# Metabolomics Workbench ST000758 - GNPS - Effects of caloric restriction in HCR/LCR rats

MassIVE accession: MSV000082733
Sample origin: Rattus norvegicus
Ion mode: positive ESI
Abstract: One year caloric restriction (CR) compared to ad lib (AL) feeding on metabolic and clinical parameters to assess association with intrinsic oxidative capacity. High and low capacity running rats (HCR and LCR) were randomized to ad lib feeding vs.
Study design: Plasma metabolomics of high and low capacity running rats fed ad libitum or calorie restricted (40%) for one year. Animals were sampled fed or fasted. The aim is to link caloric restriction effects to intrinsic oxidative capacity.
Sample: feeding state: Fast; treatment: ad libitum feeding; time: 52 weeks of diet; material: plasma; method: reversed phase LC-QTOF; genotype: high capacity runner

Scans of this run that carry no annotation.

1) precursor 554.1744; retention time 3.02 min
223.0641 | 23 / 266.9991 | 15 / 281.0507 | 20 / 297.0834 | 7 / 355.0700 | 64 / 371.1014 | 100 / 420.1829 | 10 / 519.1440 | 7 / 537.1487 | 10 / 554.1772 | 21

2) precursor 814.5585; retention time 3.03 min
184.0726 | 15 / 397.1967 | 1 / 531.2749 | 3 / 778.5383 | 15 / 796.5418 | 27 / 811.9477 | 1 / 811.9837 | 1 / 814.5533 | 100

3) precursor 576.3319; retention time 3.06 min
119.0852 | 28 / 133.0655 | 7 / 235.1422 | 5 / 263.1252 | 11 / 307.1202 | 4 / 397.1998 | 13 / 411.1803 | 5 / 434.1629 | 4 / 531.2731 | 100 / 576.3325 | 49

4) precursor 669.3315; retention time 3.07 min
181.0239 | 3 / 219.1746 | 4 / 313.1206 | 5 / 369.1825 | 16 / 424.9161 | 3 / 557.1770 | 1 / 557.2108 | 7 / 613.2620 | 31 / 652.2995 | 2 / 669.3323 | 100

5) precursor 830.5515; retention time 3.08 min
119.0869 | 1 / 184.0745 | 12 / 411.1752 | 1 / 531.2756 | 11 / 548.2946 | 1 / 776.5112 | 1 / 794.5346 | 4 / 812.5405 | 21 / 827.8651 | 1 / 830.5531 | 100

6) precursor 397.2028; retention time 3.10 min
119.0873 | 75 / 145.0984 | 21 / 149.0222 | 47 / 150.0245 | 39 / 256.9649 | 19 / 262.1548 | 10 / 276.9343 | 10 / 337.2364 | 25 / 380.2173 | 41 / 397.1981 | 100

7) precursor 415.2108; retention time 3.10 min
88.1115 | 2 / 119.0834 | 10 / 155.0625 | 1 / 276.2618 | 1 / 295.2076 | 4 / 303.0860 | 6 / 348.2941 | 1 / 373.2232 | 1 / 397.3087 | 1 / 415.2058 | 100

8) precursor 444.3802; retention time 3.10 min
59.0628 | 31 / 323.2278 | 35 / 324.2287 | 89 / 341.2384 | 14 / 342.2349 | 39 / 383.2703 | 14 / 384.2422 | 8 / 384.2587 | 10 / 427.2916 | 8 / 444.3742 | 100

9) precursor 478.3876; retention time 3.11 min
88.1138 | 100 / 100.1138 | 7 / 167.1072 | 6 / 223.0602 | 13 / 355.2359 | 25 / 377.1502 | 4 / 443.3537 | 30 / 461.3573 | 5 / 478.3847 | 88

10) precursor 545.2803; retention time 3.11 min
165.0279 | 7 / 183.0413 | 14 / 229.0039 | 32 / 361.1012 | 4 / 379.1028 | 13 / 425.2370 | 6 / 425.2595 | 13 / 435.1675 | 100 / 501.2144 | 3 / 545.2780 | 48

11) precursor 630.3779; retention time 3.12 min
100.1138 | 15 / 119.0831 | 11 / 263.1234 | 8 / 367.3265 | 5 / 383.3452 | 6 / 531.2729 | 47 / 595.1454 | 5 / 613.3303 | 18 / 613.4374 | 7 / 630.3755 | 100

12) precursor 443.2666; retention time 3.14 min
309.2092 | 12 / 322.2104 | 1 / 323.2263 | 100 / 327.2202 | 5 / 341.2373 | 47 / 353.2340 | 1 / 359.2483 | 4 / 383.2482 | 33 / 401.2573 | 7 / 443.2657 | 23

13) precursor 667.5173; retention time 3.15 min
309.2111 | 13 / 323.2260 | 41 / 327.2201 | 6 / 341.2369 | 18 / 359.2486 | 1 / 383.2445 | 6 / 401.2546 | 2 / 607.4974 | 45 / 625.5038 | 6 / 667.5196 | 100

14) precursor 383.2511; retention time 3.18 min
157.0992 | 1 / 253.1516 | 1 / 323.2257 | 100 / 341.2359 | 40 / 359.2397 | 4 / 365.3234 | 2 / 383.2539 | 32

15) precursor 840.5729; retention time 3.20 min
184.0730 | 24 / 185.0746 | 1 / 712.4836 | 1 / 714.4766 | 5 / 804.5494 | 78 / 822.5604 | 85 / 840.5713 | 100

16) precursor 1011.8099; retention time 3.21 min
309.2097 | 4 / 327.2199 | 2 / 383.2463 | 2 / 635.4926 | 3 / 653.5014 | 3 / 667.5172 | 100 / 685.5289 | 4 / 727.5372 | 14 / 951.7823 | 3 / 1011.8079 | 97

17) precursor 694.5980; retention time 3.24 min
184.0739 | 5 / 349.1930 | 2 / 350.3081 | 100 / 367.2721 | 1 / 367.2955 | 3 / 368.3194 | 1 / 579.5333 | 8 / 634.1679 | 1 / 634.3830 | 2 / 694.6014 | 29

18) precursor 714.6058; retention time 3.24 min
184.0728 | 40 / 367.2781 | 37 / 368.2848 | 100 / 369.2886 | 93 / 370.2939 | 45 / 427.3190 | 76 / 655.3083 | 16 / 679.5674 | 68 / 697.3609 | 63 / 714.6029 | 65

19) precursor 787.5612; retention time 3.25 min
309.2080 | 13 / 327.2179 | 5 / 383.2467 | 10 / 401.2574 | 5 / 443.2672 | 86 / 635.4880 | 5 / 653.5017 | 8 / 667.5193 | 28 / 727.5365 | 39 / 787.5549 | 100

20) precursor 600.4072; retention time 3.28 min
219.1753 | 33 / 220.1777 | 52 / 221.1812 | 34 / 222.1831 | 11 / 506.3616 | 5 / 507.3657 | 3 / 582.3834 | 3 / 583.3692 | 7 / 583.3839 | 7 / 600.4114 | 100

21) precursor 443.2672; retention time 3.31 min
309.2088 | 52 / 323.2251 | 100 / 324.2299 | 4 / 327.2197 | 23 / 341.2362 | 49 / 345.2409 | 4 / 359.2529 | 3 / 383.2460 | 41 / 401.2647 | 7 / 443.2671 | 91

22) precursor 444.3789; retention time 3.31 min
59.0628 | 82 / 309.2105 | 9 / 310.2114 | 21 / 323.2242 | 19 / 324.2293 | 67 / 328.2235 | 23 / 342.2413 | 31 / 383.2631 | 6 / 384.2510 | 20 / 444.3781 | 100

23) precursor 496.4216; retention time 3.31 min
104.1082 | 13 / 124.9995 | 7 / 184.0731 | 63 / 238.0795 | 4 / 283.1723 | 42 / 461.3915 | 9 / 478.3007 | 8 / 478.3259 | 5 / 479.3856 | 6 / 496.4184 | 100

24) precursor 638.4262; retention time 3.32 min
59.0631 | 18 / 184.0719 | 2 / 261.0015 | 1 / 354.1906 | 2 / 525.1771 | 1 / 526.2142 | 1 / 582.2582 | 7 / 582.2822 | 2 / 621.3120 | 3 / 638.4255 | 100

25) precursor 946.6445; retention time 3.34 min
184.0698 | 1 / 367.2752 | 3 / 602.3554 | 100 / 859.5626 | 2 / 886.5239 | 2 / 888.5884 | 2 / 928.6075 | 2

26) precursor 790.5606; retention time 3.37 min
177.0915 | 2 / 184.0731 | 16 / 754.5389 | 1 / 772.5472 | 19 / 788.0154 | 1 / 790.5604 | 100

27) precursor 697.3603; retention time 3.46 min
59.0634 | 7 / 413.2662 | 7 / 414.2702 | 6 / 577.2982 | 4 / 595.2213 | 2 / 637.3048 | 77 / 637.3538 | 7 / 638.2914 | 4 / 655.3444 | 3 / 697.3629 | 100

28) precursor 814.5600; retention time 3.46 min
184.0735 | 24 / 644.4255 | 1 / 646.4080 | 15 / 778.5361 | 66 / 796.5470 | 100 / 814.5551 | 80

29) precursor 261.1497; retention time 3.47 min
98.9762 | 100 / 99.9821 | 29 / 140.0054 | 18 / 141.0084 | 10 / 158.9982 | 33 / 159.0305 | 23 / 160.0046 | 14 / 160.0372 | 19 / 178.0130 | 13 / 219.0202 | 17

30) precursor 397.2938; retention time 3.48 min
119.0868 | 19 / 149.0237 | 61 / 155.0305 | 40 / 173.0403 | 88 / 191.0499 | 33 / 256.9638 | 21 / 285.1683 | 62 / 337.2456 | 100 / 379.2819 | 33 / 380.2129 | 40

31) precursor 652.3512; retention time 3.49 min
88.1127 | 27 / 486.9103 | 6 / 652.3522 | 100

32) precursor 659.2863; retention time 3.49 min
659.2848 | 100 / 659.3638 | 2 / 659.4324 | 4 / 659.4795 | 14 / 659.5228 | 2

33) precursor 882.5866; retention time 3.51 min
184.0721 | 10 / 736.4926 | 2 / 754.4860 | 2 / 823.4923 | 2 / 828.5275 | 2 / 828.5551 | 3 / 846.5625 | 11 / 864.5705 | 29 / 879.7184 | 2 / 882.5798 | 100

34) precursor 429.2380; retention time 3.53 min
59.0643 | 1 / 149.0274 | 6 / 184.0726 | 6 / 184.0833 | 3 / 383.3339 | 12 / 397.3563 | 5 / 429.2414 | 100

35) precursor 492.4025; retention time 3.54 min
102.1277 | 100 / 251.0439 | 11 / 307.1088 | 13 / 307.1325 | 4 / 363.1709 | 44 / 419.2375 | 20 / 432.3618 | 6 / 475.1904 | 2 / 475.2997 | 33 / 492.4041 | 55

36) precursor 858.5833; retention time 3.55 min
184.0728 | 10 / 648.4069 | 1 / 662.4361 | 1 / 672.4672 | 1 / 740.4904 | 3 / 804.5579 | 1 / 822.5685 | 8 / 840.5720 | 27 / 855.8378 | 1 / 858.5821 | 100

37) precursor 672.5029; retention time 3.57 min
171.1013 | 6 / 227.1249 | 8 / 381.2438 | 5 / 399.2405 | 24 / 399.2550 | 6 / 467.3784 | 22 / 483.3577 | 13 / 637.4706 | 15 / 655.4702 | 5 / 672.4945 | 100

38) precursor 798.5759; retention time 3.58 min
113.1328 | 2 / 149.0236 | 14 / 167.0346 | 6 / 184.0734 | 19 / 261.1489 | 3 / 279.1588 | 7 / 391.2837 | 84 / 408.3127 | 2 / 762.5388 | 3 / 780.5513 | 100

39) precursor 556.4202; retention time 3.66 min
133.0650 | 8 / 177.0895 | 46 / 355.0768 | 6 / 357.0729 | 5 / 371.2056 | 12 / 371.2242 | 3 / 405.2101 | 6 / 539.1458 | 8 / 539.2779 | 4 / 556.4231 | 100

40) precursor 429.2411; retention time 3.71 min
59.0643 | 2 / 125.0115 | 2 / 165.1014 | 3 / 369.1930 | 6 / 383.3312 | 16 / 411.3788 | 2 / 429.2367 | 100

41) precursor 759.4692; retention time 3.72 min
217.1590 | 12 / 219.1745 | 49 / 220.0973 | 4 / 401.1967 | 10 / 468.2097 | 11 / 524.2743 | 42 / 630.3181 | 10 / 686.3641 | 4 / 742.4592 | 5 / 759.4694 | 100

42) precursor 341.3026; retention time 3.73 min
137.1244 | 6 / 151.0559 | 6 / 153.0726 | 5 / 158.9972 | 7 / 160.9909 | 7 / 165.0708 | 23 / 229.0378 | 8 / 323.2765 | 7 / 324.2440 | 19 / 341.3029 | 100

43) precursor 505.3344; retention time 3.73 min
59.0638 | 35 / 88.1146 | 4 / 133.0678 | 19 / 149.0337 | 11 / 271.1085 | 11 / 392.2901 | 35 / 444.9685 | 9 / 505.3371 | 100

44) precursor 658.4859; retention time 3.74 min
133.0652 | 1 / 177.0913 | 33 / 221.1122 | 1 / 369.3517 | 3 / 459.2669 | 8 / 658.4875 | 100

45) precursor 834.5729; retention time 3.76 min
336.1914 | 3 / 576.2700 | 9 / 632.3319 | 9 / 660.4047 | 6 / 688.3950 | 8 / 716.4666 | 3 / 761.4827 | 16 / 772.5264 | 4 / 817.5487 | 100 / 834.5755 | 37

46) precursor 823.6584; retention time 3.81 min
184.0731 | 6 / 423.3220 | 100 / 441.3336 | 11 / 764.4887 | 1 / 805.5535 | 23 / 823.6526 | 96

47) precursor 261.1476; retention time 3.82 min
98.9764 | 100 / 99.9793 | 17 / 140.0019 | 16 / 140.0110 | 16 / 141.0071 | 16 / 159.0004 | 37 / 159.0364 | 29 / 159.0502 | 12 / 160.0037 | 21 / 220.0226 | 13

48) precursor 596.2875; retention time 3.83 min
237.0670 | 2 / 335.1783 | 6 / 367.3310 | 3 / 383.3326 | 2 / 411.0711 | 2 / 467.1337 | 17 / 523.2024 | 19 / 561.4113 | 2 / 579.2647 | 100 / 596.2946 | 16

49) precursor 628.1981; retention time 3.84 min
223.0621 | 35 / 266.9970 | 11 / 281.0529 | 14 / 341.0204 | 12 / 355.0695 | 79 / 371.1035 | 100 / 429.0854 | 20 / 445.1230 | 33 / 593.1662 | 11 / 628.1987 | 74

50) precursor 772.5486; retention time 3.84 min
184.0733 | 23 / 414.2711 | 1 / 754.5374 | 100 / 772.5443 | 73

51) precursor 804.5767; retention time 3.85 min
177.0895 | 4 / 184.0726 | 34 / 413.2660 | 94 / 414.2693 | 100 / 414.3243 | 3 / 621.4839 | 3 / 754.5375 | 7 / 772.5479 | 13 / 786.5640 | 50 / 787.5245 | 4

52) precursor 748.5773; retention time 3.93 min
184.0730 | 4 / 301.1466 | 4 / 341.0871 | 6 / 358.1370 | 3 / 358.3087 | 12 / 391.2806 | 2 / 413.2686 | 100 / 414.2580 | 2 / 731.4601 | 8 / 748.5781 | 8

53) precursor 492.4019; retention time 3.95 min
60.0832 | 3 / 102.1287 | 100 / 251.0466 | 8 / 307.1066 | 13 / 363.1721 | 33 / 419.2377 | 24 / 439.3477 | 3 / 457.4034 | 3 / 475.2992 | 36 / 492.4037 | 42

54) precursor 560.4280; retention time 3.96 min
147.1161 | 3 / 189.1607 | 3 / 243.2102 | 2 / 259.2416 | 3 / 369.3530 | 100 / 427.2966 | 3 / 501.3373 | 3 / 525.3905 | 3 / 543.4104 | 3 / 560.4229 | 21

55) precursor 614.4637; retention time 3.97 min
133.0641 | 4 / 177.0908 | 23 / 177.1114 | 3 / 369.3563 | 6 / 383.3312 | 8 / 415.2462 | 7 / 467.3696 | 1 / 489.0533 | 2 / 597.4165 | 4 / 614.4624 | 100

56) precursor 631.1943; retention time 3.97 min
356.0704 | 40 / 357.0708 | 37 / 358.0662 | 39 / 369.3529 | 27 / 372.1025 | 49 / 373.1007 | 57 / 374.1014 | 57 / 432.0869 | 17 / 448.1178 | 36 / 631.1938 | 100

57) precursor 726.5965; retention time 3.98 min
149.0249 | 42 / 279.1614 | 26 / 335.2226 | 14 / 336.3204 | 12 / 369.3543 | 13 / 391.2849 | 100 / 397.2928 | 18 / 398.3048 | 42 / 414.2734 | 16 / 726.5891 | 20

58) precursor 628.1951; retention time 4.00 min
223.0633 | 26 / 266.9994 | 13 / 281.0507 | 16 / 297.0838 | 11 / 341.0183 | 15 / 355.0703 | 90 / 371.1015 | 100 / 429.0887 | 16 / 445.1186 | 27 / 628.1931 | 71

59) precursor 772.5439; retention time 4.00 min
184.0732 | 27 / 754.5380 | 100 / 772.5444 | 96

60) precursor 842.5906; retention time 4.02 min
184.0732 | 21 / 674.4358 | 2 / 806.5664 | 49 / 824.5776 | 99 / 842.5848 | 100

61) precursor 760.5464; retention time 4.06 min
184.0738 | 24 / 742.5373 | 100 / 760.5474 | 72

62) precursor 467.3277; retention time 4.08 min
88.1121 | 10 / 175.0092 | 15 / 231.0754 | 10 / 231.0909 | 7 / 345.0204 | 17 / 355.2031 | 34 / 391.2854 | 18 / 411.2550 | 27 / 411.2711 | 100 / 426.3485 | 19

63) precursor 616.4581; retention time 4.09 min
135.1161 | 5 / 147.1196 | 5 / 149.1305 | 4 / 161.1291 | 5 / 259.2421 | 3 / 369.3498 | 100 / 557.1619 | 4 / 581.4172 | 3 / 599.4285 | 3 / 616.4522 | 67

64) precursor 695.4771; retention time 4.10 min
163.1133 | 1 / 219.1744 | 26 / 580.5249 | 3 / 678.4319 | 7 / 678.4643 | 18 / 695.4809 | 100

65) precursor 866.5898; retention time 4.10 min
125.0020 | 1 / 184.0728 | 13 / 683.5091 | 1 / 700.4575 | 2 / 807.5006 | 2 / 830.5670 | 48 / 848.5804 | 47 / 849.2902 | 1 / 863.7773 | 1 / 866.5863 | 100

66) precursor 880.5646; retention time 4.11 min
184.0749 | 2 / 490.3227 | 3 / 490.3910 | 16 / 697.4882 | 2 / 820.5509 | 3 / 821.4810 | 17 / 821.5162 | 5 / 862.5717 | 3 / 863.5663 | 5 / 880.5603 | 100

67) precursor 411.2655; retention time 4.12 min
149.0227 | 9 / 150.0279 | 3 / 152.0270 | 3 / 175.0157 | 47 / 231.0770 | 29 / 280.1628 | 3 / 287.1379 | 5 / 355.2039 | 49 / 394.3052 | 4 / 411.2666 | 100

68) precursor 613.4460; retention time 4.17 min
356.0710 | 9 / 369.3517 | 100 / 370.3625 | 23 / 383.3351 | 13 / 384.3470 | 15 / 511.2657 | 20 / 554.3705 | 11 / 572.4047 | 55 / 595.4546 | 19 / 613.4456 | 63

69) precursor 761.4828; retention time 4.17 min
179.1068 | 4 / 184.0751 | 1 / 203.1437 | 2 / 219.1747 | 89 / 632.3320 | 2 / 688.3942 | 4 / 743.5396 | 5 / 744.4587 | 11 / 761.4843 | 100

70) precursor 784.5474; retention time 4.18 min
184.0736 | 27 / 383.3298 | 5 / 393.2955 | 15 / 394.3010 | 11 / 413.2672 | 5 / 414.2669 | 7 / 731.5222 | 4 / 766.5358 | 91 / 767.5352 | 3 / 784.5559 | 100

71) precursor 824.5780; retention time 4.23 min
184.0732 | 16 / 185.0745 | 1 / 641.5319 | 2 / 674.4372 | 1 / 765.4991 | 1 / 806.5633 | 71 / 824.5760 | 100

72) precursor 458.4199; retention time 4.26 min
88.1135 | 100 / 173.0474 | 9 / 329.1774 | 13 / 333.1803 | 11 / 385.2377 | 14 / 398.2949 | 52 / 416.3061 | 16 / 423.3579 | 12 / 441.3201 | 11 / 458.4215 | 66

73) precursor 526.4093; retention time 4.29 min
89.0601 | 3 / 133.0647 | 9 / 133.0859 | 2 / 177.0909 | 60 / 184.0704 | 2 / 327.1860 | 30 / 491.3773 | 2 / 491.4458 | 2 / 509.3941 | 6 / 526.4158 | 100

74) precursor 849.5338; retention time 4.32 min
184.0728 | 21 / 219.1748 | 4 / 514.2164 | 5 / 608.2592 | 38 / 664.3221 | 13 / 666.5168 | 6 / 720.3830 | 4 / 790.4985 | 5 / 796.5644 | 4 / 831.5696 | 100

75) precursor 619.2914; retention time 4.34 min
117.0129 | 3 / 229.2143 | 1 / 361.1692 | 1 / 369.3501 | 3 / 370.3537 | 17 / 398.3919 | 1 / 533.2095 | 4 / 563.2244 | 2 / 589.2819 | 17 / 619.2958 | 100

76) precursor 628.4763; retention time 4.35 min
177.0911 | 27 / 223.0646 | 4 / 355.0694 | 12 / 369.3529 | 12 / 371.0996 | 9 / 383.3335 | 4 / 415.2395 | 5 / 569.3601 | 21 / 611.4373 | 14 / 628.4746 | 100

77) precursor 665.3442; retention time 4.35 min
119.0855 | 7 / 133.0641 | 19 / 184.0726 | 6 / 237.1590 | 12 / 279.1305 | 6 / 369.3514 | 8 / 383.3225 | 9 / 411.1765 | 7 / 648.4198 | 20 / 665.3486 | 100

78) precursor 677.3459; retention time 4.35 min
59.0608 | 1 / 59.0672 | 5 / 81.0705 | 1 / 309.1064 | 9 / 369.3391 | 4 / 369.3568 | 3 / 616.1718 | 9 / 617.1774 | 27 / 677.3461 | 100

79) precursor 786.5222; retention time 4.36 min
184.0748 | 62 / 367.3384 | 22 / 383.3263 | 31 / 613.4766 | 19 / 756.5563 | 85 / 757.5438 | 19 / 758.5482 | 33 / 768.5438 | 100 / 768.5726 | 26 / 775.5710 | 20

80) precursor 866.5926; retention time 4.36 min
184.0720 | 16 / 524.3699 | 1 / 660.4186 | 2 / 683.5451 | 1 / 807.5136 | 1 / 830.5658 | 38 / 848.5768 | 59 / 863.8040 | 1 / 866.5876 | 100

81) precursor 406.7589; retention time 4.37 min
124.9999 | 4 / 163.0173 | 4 / 283.2654 | 4 / 295.1933 | 12 / 313.2004 | 5 / 317.1787 | 100 / 335.1887 | 27 / 353.2024 | 5 / 397.7599 | 14 / 406.7601 | 36

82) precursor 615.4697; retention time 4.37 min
59.0634 | 10 / 369.3626 | 3 / 384.3376 | 6 / 416.2666 | 1 / 571.2911 | 2 / 598.3316 | 7 / 598.4131 | 8 / 598.4362 | 3 / 615.4663 | 100

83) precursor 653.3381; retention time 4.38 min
143.0812 | 1 / 147.0264 | 2 / 189.0327 | 2 / 245.0839 | 1 / 353.1876 | 1 / 369.3593 | 2 / 391.1043 | 7 / 447.1669 | 13 / 447.1868 | 2 / 653.3367 | 100

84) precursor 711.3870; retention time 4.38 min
59.0616 | 2 / 321.2307 | 6 / 383.3283 | 6 / 614.4933 | 8 / 653.3322 | 6 / 653.3703 | 6 / 711.3901 | 100

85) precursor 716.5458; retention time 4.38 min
149.0288 | 57 / 326.3492 | 78 / 370.3611 | 44 / 391.2796 | 95 / 573.4065 | 69 / 645.4658 | 50 / 656.3860 | 50 / 656.3978 | 84 / 663.5134 | 100 / 681.5220 | 51

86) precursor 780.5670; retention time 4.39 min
184.0732 | 2 / 383.3240 | 1 / 465.2649 | 1 / 579.4995 | 1 / 597.5050 | 13 / 721.4987 | 12 / 762.5624 | 1 / 780.5679 | 100

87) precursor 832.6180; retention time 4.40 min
184.0738 | 20 / 756.5543 | 100 / 773.5281 | 1 / 774.5621 | 67 / 782.5657 | 4 / 800.5779 | 4 / 800.6057 | 1 / 814.5472 | 5 / 814.5948 | 4 / 815.5368 | 1

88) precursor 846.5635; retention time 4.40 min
184.0738 | 12 / 662.4857 | 1 / 663.4905 | 4 / 756.5575 | 1 / 770.5730 | 1 / 787.4883 | 6 / 788.5420 | 1 / 811.5569 | 1 / 828.5562 | 45 / 846.5614 | 100

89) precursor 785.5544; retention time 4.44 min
184.0744 | 14 / 369.3518 | 4 / 370.3527 | 6 / 384.3349 | 5 / 737.4810 | 5 / 756.5557 | 17 / 767.5445 | 37 / 768.5432 | 4 / 774.5714 | 10 / 785.5559 | 100

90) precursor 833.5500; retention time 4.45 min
184.0737 | 25 / 219.1750 | 7 / 704.3870 | 11 / 756.5499 | 8 / 757.5578 | 100 / 774.5622 | 8 / 775.5673 | 77 / 801.5850 | 10 / 815.5804 | 17 / 816.5235 | 6

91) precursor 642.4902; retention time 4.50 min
367.3345 | 5 / 369.2283 | 6 / 369.3522 | 100 / 453.3471 | 5 / 492.3046 | 6 / 510.3219 | 8 / 589.4797 | 7 / 607.4337 | 7 / 625.4266 | 8 / 625.4632 | 9

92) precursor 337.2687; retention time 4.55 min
59.0579 | 52 / 59.0688 | 65 / 98.9749 | 51 / 119.0879 | 74 / 159.0164 | 43 / 214.9491 | 50 / 216.9484 | 100 / 319.2997 | 91

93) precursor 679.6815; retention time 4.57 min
59.0624 | 28 / 305.3166 | 17 / 338.3406 | 22 / 339.3459 | 47 / 340.3460 | 92 / 341.0966 | 32 / 341.3461 | 17 / 341.3636 | 19 / 342.3572 | 21 / 679.6887 | 100

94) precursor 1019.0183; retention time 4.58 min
343.3506 | 4 / 344.3513 | 100 / 680.6771 | 2 / 681.6852 | 89 / 1019.0178 | 17

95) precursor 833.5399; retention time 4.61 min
217.1585 | 4 / 219.1740 | 13 / 524.2764 | 6 / 562.3275 | 4 / 592.2650 | 17 / 648.3281 | 10 / 704.3920 | 8 / 742.4399 | 5 / 798.5025 | 6 / 833.5421 | 100

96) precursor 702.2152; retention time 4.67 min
281.0504 | 18 / 341.0203 | 30 / 355.0688 | 69 / 371.1010 | 58 / 429.0886 | 36 / 445.1174 | 47 / 509.1840 | 23 / 644.2748 | 21 / 644.2966 | 21 / 702.2133 | 100

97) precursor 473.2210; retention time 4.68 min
147.0213 | 10 / 147.1176 | 3 / 165.0306 | 4 / 229.0026 | 4 / 305.0335 | 5 / 361.0974 | 10 / 361.1925 | 7 / 417.1597 | 100 / 417.2607 | 4 / 473.2218 | 37

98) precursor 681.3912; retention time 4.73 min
223.0525 | 2 / 271.2050 | 3 / 279.1151 | 3 / 335.1771 | 5 / 453.1237 | 5 / 509.1855 | 21 / 565.2478 | 18 / 621.3098 | 100 / 622.3141 | 2

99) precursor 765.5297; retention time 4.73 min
143.1190 | 24 / 383.3347 | 100 / 621.2970 | 24 / 705.2824 | 69 / 705.3118 | 83 / 705.3887 | 20 / 713.2711 | 21 / 723.3108 | 86 / 723.3402 | 26 / 747.5531 | 50

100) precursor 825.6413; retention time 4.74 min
184.0735 | 26 / 185.0763 | 3 / 807.5729 | 100
